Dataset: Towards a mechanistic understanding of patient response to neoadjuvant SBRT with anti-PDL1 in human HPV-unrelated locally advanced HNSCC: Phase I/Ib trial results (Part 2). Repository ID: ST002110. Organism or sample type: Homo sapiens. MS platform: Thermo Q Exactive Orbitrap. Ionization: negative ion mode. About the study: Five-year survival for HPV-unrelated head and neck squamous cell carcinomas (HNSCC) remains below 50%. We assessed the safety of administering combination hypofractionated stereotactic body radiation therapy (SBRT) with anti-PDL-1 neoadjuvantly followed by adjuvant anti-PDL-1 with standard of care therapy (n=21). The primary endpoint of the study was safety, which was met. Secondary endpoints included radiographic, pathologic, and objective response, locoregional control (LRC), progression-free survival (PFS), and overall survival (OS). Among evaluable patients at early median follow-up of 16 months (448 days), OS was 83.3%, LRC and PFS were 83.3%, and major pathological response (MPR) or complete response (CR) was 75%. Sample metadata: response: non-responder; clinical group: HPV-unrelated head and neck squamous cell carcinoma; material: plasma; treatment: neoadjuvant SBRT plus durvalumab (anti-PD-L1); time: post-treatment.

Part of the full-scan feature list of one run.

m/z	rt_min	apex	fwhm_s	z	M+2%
505.987	4.70	4.3e3	7	-	-
131.045	4.71	1.1e4	5	-	-
201.077	4.71	5.6e3	12	-	-
206.897	4.71	4.3e3	5	-	-
131.035	4.72	1.7e4	6	-	-
83.049	4.72	6.4e3	6	-	-
142.086	4.72	4.3e3	7	-	-
110.071	4.74	5.7e3	3	-	-
167.070	4.74	5.4e3	4	-	-
134.023	4.74	4.1e3	4	-	-
148.039	4.75	5.9e3	17	-	-
163.025	4.75	5.0e3	7	-	-
168.988	4.75	3.8e3	4	-	-
96.031	4.77	4.9e3	11	-	-
158.089	4.77	3.9e3	4	-	-
197.118	4.78	5.2e3	6	-	-
131.035	4.79	1.6e4	8	-	-
93.020	4.79	5.1e3	14	-	-
219.175	4.79	4.8e3	5	-	-
124.002	4.79	4.2e3	3	-	-
114.042	4.79	4.1e3	4	-	-
127.995	4.79	4.1e3	4	-	-
148.014	4.80	6.4e3	33	-	-
183.051	4.80	3.7e3	3	-	-
131.045	4.80	9.8e3	3	-	-
160.938	4.80	5.3e3	9	-	-
203.092	4.80	5.2e3	16	-	-
143.007	4.80	4.6e3	18	-	-
199.097	4.80	4.3e3	4	-	-
133.059	4.80	3.8e3	6	-	-
153.041	4.81	5.3e3	20	-	-
168.077	4.81	5.0e3	4	-	-
157.024	4.81	4.8e3	14	-	-
162.055	4.81	4.0e3	4	-	-
165.077	4.83	5.6e3	12	-	-
144.073	4.83	5.0e3	9	-	-
167.070	4.83	4.5e3	3	-	-
159.939	4.83	4.3e3	12	-	-
184.072	4.83	4.2e3	6	-	-
243.909	4.83	3.8e3	3	-	-
